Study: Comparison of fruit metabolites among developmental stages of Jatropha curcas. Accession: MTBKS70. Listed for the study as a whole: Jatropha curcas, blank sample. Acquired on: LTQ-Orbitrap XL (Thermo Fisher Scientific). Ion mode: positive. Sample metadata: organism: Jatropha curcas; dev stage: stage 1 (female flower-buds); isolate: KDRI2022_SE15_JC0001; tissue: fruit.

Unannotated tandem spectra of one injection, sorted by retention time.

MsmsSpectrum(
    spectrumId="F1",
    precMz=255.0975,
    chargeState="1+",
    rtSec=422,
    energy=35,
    MZ=[123.0860],
    h=[100]
)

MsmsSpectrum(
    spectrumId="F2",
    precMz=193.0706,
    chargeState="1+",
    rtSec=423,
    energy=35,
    MZ=[175.0507, 164.8671, 146.8738, 129.0005],
    h=[10, 5, 100, 16]
)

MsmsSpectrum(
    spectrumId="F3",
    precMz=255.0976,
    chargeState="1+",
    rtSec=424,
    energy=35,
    MZ=[124.0445, 123.0523],
    h=[3, 100]
)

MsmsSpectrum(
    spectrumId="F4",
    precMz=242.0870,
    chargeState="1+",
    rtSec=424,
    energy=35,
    MZ=[224.8970, 224.0675, 206.9850, 206.1937, 189.1075],
    h=[39, 100, 18, 4, 20]
)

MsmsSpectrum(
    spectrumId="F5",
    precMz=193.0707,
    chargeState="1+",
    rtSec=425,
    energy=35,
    MZ=[175.0811, 174.1935, 164.9199, 156.8595, 146.8949, 129.0269, 117.0227, 87.0562],
    h=[14, 4, 5, 11, 100, 13, 3, 4]
)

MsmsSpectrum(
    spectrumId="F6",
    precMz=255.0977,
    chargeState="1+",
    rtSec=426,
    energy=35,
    MZ=[237.2111, 124.0589, 123.0644],
    h=[6, 14, 100]
)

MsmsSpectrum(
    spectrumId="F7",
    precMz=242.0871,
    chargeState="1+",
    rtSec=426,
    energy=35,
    MZ=[224.9057, 224.0562, 205.1892, 188.9975],
    h=[43, 100, 6, 22]
)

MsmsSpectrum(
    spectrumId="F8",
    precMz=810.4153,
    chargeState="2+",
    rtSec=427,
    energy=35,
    MZ=[1165.4872, 1164.4646, 1065.4022, 802.0483, 788.1524, 736.5933, 722.4227, 680.4910, 679.7758, 666.4498],
    h=[13, 22, 9, 35, 16, 100, 9, 26, 34, 8]
)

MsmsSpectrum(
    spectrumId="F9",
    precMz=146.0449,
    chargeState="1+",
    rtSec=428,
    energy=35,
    MZ=[130.1398, 129.0009, 128.0135, 127.0170, 119.0760, 118.0267, 100.0303, 99.1363, 74.0661, 72.0981],
    h=[4, 4, 6, 10, 4, 100, 23, 4, 10, 8]
)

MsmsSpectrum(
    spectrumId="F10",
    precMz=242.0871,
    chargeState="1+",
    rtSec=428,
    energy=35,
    MZ=[224.9734, 224.0554, 206.8720, 206.2580, 189.0047],
    h=[33, 100, 16, 3, 18]
)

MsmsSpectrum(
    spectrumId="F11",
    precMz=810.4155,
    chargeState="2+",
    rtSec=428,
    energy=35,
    MZ=[1221.4347, 1165.4579, 1164.4650, 802.0425, 787.8886, 737.0063, 736.3890, 722.6037, 680.1773, 666.0452],
    h=[16, 17, 33, 56, 19, 71, 100, 24, 94, 27]
)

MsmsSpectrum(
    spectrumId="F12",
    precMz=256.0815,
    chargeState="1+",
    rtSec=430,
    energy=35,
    MZ=[237.1396, 125.0746, 124.0155, 123.0826],
    h=[6, 3, 100, 20]
)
